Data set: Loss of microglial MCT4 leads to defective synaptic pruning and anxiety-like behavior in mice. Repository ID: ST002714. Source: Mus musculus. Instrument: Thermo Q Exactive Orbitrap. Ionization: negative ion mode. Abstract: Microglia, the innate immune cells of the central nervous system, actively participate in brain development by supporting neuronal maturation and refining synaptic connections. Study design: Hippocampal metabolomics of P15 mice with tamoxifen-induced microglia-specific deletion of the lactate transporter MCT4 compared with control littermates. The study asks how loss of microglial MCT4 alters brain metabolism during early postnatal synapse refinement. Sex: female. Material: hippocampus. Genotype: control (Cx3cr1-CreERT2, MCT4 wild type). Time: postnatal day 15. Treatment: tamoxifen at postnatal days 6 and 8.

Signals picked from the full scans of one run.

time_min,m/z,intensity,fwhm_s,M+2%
2.08,384.176,7.3e3,11,-
2.08,723.516,6.6e3,16,-
2.08,439.183,6.5e3,14,-
2.08,611.403,5.3e3,9,-
2.08,313.238,4.4e3,10,-
2.08,473.218,6.2e4,2,-
2.08,211.133,1.5e4,3,-
2.08,255.196,7.5e3,9,-
2.10,128.011,1.3e4,2,-
2.10,881.518,7.6e3,2,-
2.11,503.162,9.6e3,19,-
2.11,375.273,6.4e3,5,-
2.11,775.547,5.0e3,9,-
2.11,389.253,4.0e3,7,-
2.12,773.531,3.9e3,11,-
2.13,391.288,1.3e4,17,-
2.13,77.013,5.3e3,7,-
2.14,419.151,3.9e4,17,-
2.14,367.214,3.6e4,18,-
2.14,389.274,2.6e4,39,-
2.14,408.268,1.9e4,37,-
2.14,421.148,1.9e4,12,-
2.14,447.172,9.2e3,7,-
2.14,191.093,6.8e3,6,-
2.14,791.541,6.8e3,16,-
2.14,390.285,6.2e3,6,-
2.14,111.055,5.5e3,4,-
2.14,764.523,3.9e4,31,-
2.14,202.036,7.5e3,23,-
2.14,105.019,6.4e3,5,-
2.14,117.027,4.5e3,4,-
2.14,284.267,4.0e3,8,-
2.15,139.025,5.1e3,7,-
2.15,145.998,4.1e3,5,-
2.16,103.016,2.9e4,4,-
2.16,128.011,1.5e4,5,-
2.16,132.006,1.1e4,14,-
2.16,154.027,8.5e3,9,-
2.16,114.008,8.4e3,10,-
2.16,128.024,8.4e3,20,-
2.16,133.027,7.3e3,17,-
2.16,129.019,6.1e3,4,-
2.16,105.008,5.9e3,7,-
2.16,94.011,5.3e3,6,-
2.16,214.036,5.0e3,12,-
2.16,114.018,4.6e3,3,-
2.16,160.070,4.2e3,9,-
2.16,172.038,4.1e3,9,-
2.16,94.028,4.0e3,5,-
2.17,295.228,2.7e4,3,-
2.17,96.008,1.7e4,10,-
2.17,271.228,1.5e4,2,-
2.17,82.016,1.3e4,6,-
2.17,123.006,7.1e3,6,-
2.17,72.992,7.1e3,8,-
2.17,362.285,6.5e3,11,-
2.17,169.026,4.4e3,3,-
2.18,137.009,3.9e3,4,-
2.19,405.304,1.9e4,31,-
2.19,269.212,1.7e4,3,-
2.19,172.070,4.9e3,6,-
2.19,228.088,4.7e3,13,-
2.19,425.185,6.7e4,25,-
2.19,403.288,4.5e4,27,-
2.19,786.507,1.6e4,3,-
2.19,770.512,6.0e3,14,-
2.19,266.116,5.3e3,5,-
2.19,251.105,5.3e3,6,-
2.20,169.014,9.4e3,23,-
2.20,199.036,7.3e3,15,-
2.20,145.027,7.1e3,15,-
2.20,210.041,6.3e3,16,-
2.20,156.019,5.4e3,8,-
2.20,154.040,5.3e3,4,-
2.20,118.014,4.6e3,4,-
2.20,176.046,4.6e3,12,-
2.21,128.011,1.7e4,3,-
2.21,133.039,1.5e4,19,-
2.21,451.291,1.0e4,8,-
2.21,381.196,8.8e3,15,-
2.21,204.088,7.5e3,20,-
2.21,368.217,6.5e3,22,-
2.21,509.261,5.9e3,26,-
2.21,282.252,5.8e3,12,-
2.21,379.244,5.5e3,10,-
2.21,537.383,5.4e3,5,-
2.21,188.020,5.3e3,5,-
2.21,241.217,5.0e3,19,-
2.21,779.517,4.6e3,10,-
2.21,214.109,4.1e3,6,-
2.22,407.265,7.9e4,32,-
2.22,343.170,1.9e4,13,-
2.22,194.046,9.0e3,22,-
2.22,367.224,8.7e3,9,-
2.22,421.298,7.5e3,14,-
2.22,481.301,6.9e3,24,-
2.22,197.046,6.9e3,17,-
2.22,343.267,6.5e3,12,-
2.22,200.021,4.6e3,7,-
2.22,192.031,4.5e3,4,-
2.22,193.026,3.9e3,6,-
2.23,185.154,2.9e4,3,-
2.24,297.243,1.9e4,4,-
2.24,390.277,6.5e3,36,-
2.24,466.309,5.0e3,4,-
2.24,612.385,4.9e3,5,-
2.25,161.046,4.2e4,20,-
2.25,149.009,2.1e4,3,-
2.25,158.010,1.1e4,13,-
2.25,120.043,7.8e3,22,-
2.25,176.020,5.3e3,5,-
2.25,198.041,1.6e4,17,-
2.25,184.025,1.5e4,16,-
2.25,167.035,1.2e4,20,-
2.25,183.030,1.0e4,18,-
2.25,221.058,5.3e3,10,-
2.25,145.038,4.6e3,4,-
2.25,224.057,4.1e3,4,-
2.26,857.518,3.0e4,6,-
2.26,128.011,1.8e4,3,-
2.27,100.998,1.0e5,4,-
2.27,883.534,6.9e4,6,14
2.27,97.003,5.2e4,7,-
2.27,143.035,4.2e4,18,-
2.27,123.030,3.7e4,17,-
2.27,119.024,3.5e4,17,-
2.27,146.035,3.3e4,21,-
2.27,149.046,3.2e4,20,-
2.27,163.025,2.8e4,14,-
2.27,182.046,2.7e4,21,-
2.27,138.030,2.7e4,14,-
2.27,136.014,2.5e4,21,-
2.27,121.998,2.4e4,7,-
2.27,169.051,2.2e4,21,-
2.27,188.057,1.9e4,20,-
2.27,106.036,1.8e4,8,-
2.27,98.011,1.8e4,7,-
2.27,196.062,1.7e4,21,-
2.27,132.030,1.6e4,14,-
2.27,175.025,1.4e4,14,-
2.27,151.025,1.3e4,32,-
2.27,106.016,1.2e4,9,-
2.27,146.054,1.1e4,20,-
2.27,162.030,1.1e4,18,-
2.27,126.029,1.1e4,6,-
2.27,99.990,1.0e4,9,-
2.27,190.036,9.8e3,28,-
2.27,213.052,9.6e3,22,-
2.27,148.025,9.4e3,12,-
2.27,85.003,9.1e3,13,-
2.27,146.022,8.9e3,23,-
2.27,212.057,8.9e3,18,-
2.27,123.006,8.9e3,6,-
2.27,105.032,8.6e3,18,-
2.27,72.991,8.6e3,9,-
2.27,187.025,8.1e3,12,-
2.27,342.176,7.4e3,16,-
2.27,100.002,7.2e3,16,-
2.27,172.051,6.6e3,19,-
2.27,179.056,6.5e3,14,-
2.27,240.100,6.3e3,19,-
2.27,238.084,6.1e3,8,-
2.27,124.998,6.1e3,15,-
2.27,140.009,6.0e3,15,-
2.27,170.010,5.7e3,15,-
2.27,129.044,5.6e3,7,-
2.27,216.052,5.4e3,12,-
2.27,208.062,5.3e3,11,-
2.27,211.037,5.3e3,11,-
2.27,191.093,5.3e3,3,-
2.27,187.036,5.1e3,9,-
2.27,165.004,4.7e3,3,-
2.27,111.055,4.4e3,6,-
2.27,173.009,4.4e3,5,-
2.27,230.104,4.2e3,6,-
2.28,117.019,8.6e4,14,-
2.28,69.008,5.9e4,7,-
2.28,104.024,5.7e4,7,-
2.28,107.024,5.2e4,13,-
2.28,94.003,4.8e4,7,-
2.28,66.008,4.5e4,7,-
2.28,80.000,4.0e4,7,-
2.28,65.997,3.5e4,14,-
2.28,107.011,3.1e4,7,-
2.28,103.016,3.0e4,7,-
2.28,111.018,2.1e4,7,-
2.28,98.034,1.9e4,14,-
2.28,160.062,1.7e4,20,-
2.28,79.016,1.5e4,9,-
2.28,135.019,1.5e4,17,-
2.28,227.068,6.9e3,22,-
2.28,160.038,6.8e3,15,-
2.28,187.098,4.6e3,7,-
2.31,786.507,6.3e3,4,-
2.31,545.263,5.9e3,20,-
2.31,99.007,4.6e3,3,-
2.31,341.174,4.6e4,14,-
2.31,138.066,2.5e4,20,-
2.31,123.019,2.3e4,21,-
2.31,174.077,1.7e4,20,-
2.31,180.032,1.1e4,3,-
2.31,140.045,8.7e3,21,-
2.31,93.027,8.6e3,31,-
2.31,152.045,8.2e3,24,-
2.31,579.357,8.1e3,24,-
2.31,123.038,7.8e3,6,-
2.31,389.253,6.4e3,11,-
2.31,537.383,4.8e3,3,-
2.31,110.023,4.1e3,3,-
2.32,157.051,1.0e5,20,-
2.32,116.024,9.3e4,13,-
2.32,141.019,9.0e4,17,-
2.32,118.040,9.0e4,20,-
2.32,134.035,8.7e4,20,-
2.32,118.003,7.0e4,21,-
2.32,159.030,6.0e4,17,-
2.32,145.014,5.7e4,17,-
2.32,132.019,4.8e4,11,-
2.32,133.014,4.7e4,17,-
2.32,170.046,4.5e4,17,-
2.32,155.035,4.3e4,21,-
2.32,95.024,4.2e4,20,-
2.32,82.028,3.6e4,13,-
2.32,156.030,3.5e4,21,-
2.32,158.046,3.5e4,20,-
2.32,174.041,3.4e4,17,-
2.32,142.015,3.4e4,17,-
2.32,110.034,3.2e4,14,-
2.32,144.019,3.1e4,19,-
2.32,184.062,2.9e4,20,-
2.32,186.041,2.8e4,21,-
2.32,119.035,2.8e4,20,-
2.32,146.046,2.8e4,21,-
2.32,128.011,2.7e4,5,-
2.32,142.040,2.7e4,18,-
2.32,200.093,2.3e4,19,-
2.32,121.014,2.2e4,17,-
2.32,150.030,2.1e4,21,-
2.32,133.998,2.0e4,17,-
2.32,121.039,1.8e4,20,-
2.32,157.014,1.8e4,17,-
2.32,299.259,1.7e4,2,-
2.32,132.038,1.6e4,20,-
2.32,135.066,1.6e4,19,-
2.32,131.011,1.5e4,14,-
2.32,121.003,1.4e4,8,-
2.32,148.062,1.3e4,9,-
2.32,84.008,1.2e4,14,-
2.32,161.009,1.2e4,17,-
2.32,160.014,1.1e4,19,-
2.32,183.041,1.1e4,22,-
2.32,104.011,1.0e4,21,-
2.32,178.061,1.0e4,9,-
2.32,209.057,9.6e3,22,-
2.32,169.038,9.4e3,18,-
2.32,185.057,9.2e3,19,-
2.32,229.084,8.6e3,25,-
2.32,108.038,8.5e3,13,-
2.32,225.052,8.3e3,22,-
2.32,135.055,8.1e3,23,-
2.32,119.047,8.1e3,23,-
2.32,171.041,8.0e3,22,-
2.32,174.066,7.3e3,12,-
2.32,207.042,7.1e3,15,-
2.32,251.105,7.0e3,7,-
2.32,204.052,7.0e3,14,-
2.32,362.282,6.5e3,10,-
2.32,266.116,6.4e3,7,-
2.32,149.082,6.4e3,9,-
2.32,172.070,6.0e3,12,-
2.32,264.100,6.0e3,9,-
2.32,165.019,5.3e3,5,-
2.32,117.044,5.2e3,8,-
2.32,173.057,5.1e3,12,-
2.32,149.993,4.9e3,10,-
2.32,215.104,4.4e3,5,-
2.33,109.003,2.8e4,8,-
2.33,109.998,1.1e4,18,-
2.34,181.051,9.2e3,15,-
2.34,154.027,8.4e3,7,-
2.34,155.022,6.9e3,22,-
2.34,221.057,5.7e3,10,-
2.36,136.890,9.4e4,7,-
2.36,470.260,5.1e4,9,-
2.36,135.893,3.4e4,6,-
2.36,520.393,3.1e4,23,-
2.36,132.899,1.6e4,6,-
2.36,363.184,1.2e4,27,-
2.36,137.890,1.1e4,7,-
2.36,622.541,1.1e4,8,-
2.36,450.296,9.1e3,51,-
2.36,598.497,7.6e3,8,-
2.36,347.262,6.7e3,42,-
2.36,597.367,6.0e3,18,-
2.36,222.124,5.7e3,7,-
2.36,429.213,5.6e3,4,-
2.36,225.185,4.5e4,3,-
2.36,96.055,2.6e4,18,-
2.36,161.082,2.5e4,18,-
2.36,134.071,2.0e4,20,-
2.36,134.054,9.7e3,20,-
2.36,193.072,7.1e3,8,-
2.36,191.056,6.5e3,22,-
2.36,243.100,5.5e3,11,-
2.36,466.309,5.1e3,7,-
2.36,187.098,4.2e3,3,-
2.36,285.083,3.8e3,4,-
2.37,80.024,1.6e4,6,-
2.37,174.030,5.6e3,20,-
2.37,224.093,5.5e3,18,-
2.37,379.243,4.8e3,7,-
2.37,203.057,4.4e3,5,-
2.38,89.013,3.1e4,13,-
2.38,98.023,2.6e4,6,-
2.38,614.357,8.9e3,14,-
2.38,115.029,6.8e3,12,-
2.38,94.011,6.6e3,8,-
2.39,239.059,5.0e4,2,-
2.39,301.217,3.8e4,2,-
2.40,769.502,9.5e3,4,-
2.41,519.390,8.8e4,23,-
2.41,121.028,2.6e4,5,-
2.41,449.294,2.4e4,47,-
2.41,403.324,2.1e4,47,-
2.41,251.201,1.4e4,1,-
2.41,373.277,1.1e4,16,-
2.41,770.507,7.7e3,4,-
2.41,521.391,7.5e3,15,-
2.41,93.044,6.6e3,20,-
2.41,843.549,6.0e3,8,-
2.41,74.023,5.8e3,9,-
2.41,857.517,5.2e3,3,-
2.41,164.082,4.2e3,7,-
2.41,437.290,7.8e4,2,-
2.41,297.243,2.1e4,2,-
2.41,423.273,2.1e4,2,-
2.41,688.580,1.1e4,11,-
2.41,540.330,6.2e3,16,-
2.41,842.543,5.7e3,5,-
2.42,213.185,3.9e4,2,-
2.42,77.013,6.9e3,14,-
2.42,786.507,5.1e3,5,-
2.43,103.016,2.4e4,2,-
2.43,187.097,1.9e4,1,-
2.43,106.043,1.1e4,7,-
2.43,339.290,6.3e3,2,-
2.43,266.116,5.4e3,7,-
2.43,819.593,4.3e3,8,-
2.44,197.082,7.3e3,10,-
2.44,739.511,7.1e3,33,-
2.44,129.044,6.3e3,5,-
2.44,451.324,4.5e3,4,-
2.44,677.448,4.4e3,3,-
2.45,404.328,5.9e3,20,-
2.45,363.209,7.5e4,1,-
2.45,251.201,4.1e4,2,-
2.45,116.932,6.1e3,13,-
2.45,271.119,3.9e3,2,-
2.46,277.217,6.8e4,2,-
2.46,171.102,4.0e4,2,-
2.46,738.508,1.4e4,13,-
2.47,239.201,3.6e4,2,-
2.47,524.278,3.4e4,5,-
2.47,466.309,5.3e3,2,-
2.48,121.028,3.1e4,5,-
2.48,554.346,1.9e4,12,-
2.48,284.267,9.0e3,53,-
2.48,527.253,7.5e3,31,-
2.49,157.086,1.5e4,3,-
2.49,171.138,6.1e3,7,-
2.50,116.024,1.0e5,2,-
2.50,117.019,8.5e4,2,-
2.50,118.003,7.6e4,2,-
2.50,104.024,7.5e4,2,-
2.50,69.008,6.1e4,2,-
2.50,65.013,6.0e4,3,-
2.50,94.003,5.3e4,2,-
2.50,107.024,4.8e4,5,-
2.50,102.008,4.0e4,9,-
2.50,387.293,4.0e4,47,-
2.50,66.008,3.9e4,3,-
2.50,107.011,3.7e4,2,-
2.50,89.013,3.6e4,3,-
2.50,65.997,3.6e4,3,-
2.50,68.013,3.5e4,3,-
2.50,103.016,3.5e4,2,-
2.50,106.003,2.7e4,3,-
2.50,96.008,2.4e4,3,-
2.50,111.018,2.3e4,3,-
2.50,121.998,2.3e4,3,-
2.50,480.309,1.1e4,21,-
2.50,751.547,6.9e3,9,-
2.50,868.598,6.4e3,6,-
2.50,810.506,6.0e3,9,-
2.50,331.140,5.9e3,6,-
2.50,156.990,5.6e3,3,-
2.50,789.526,5.3e3,27,-
2.50,213.076,4.9e3,4,-
2.50,289.129,4.8e3,4,-
2.50,742.538,4.8e3,6,-
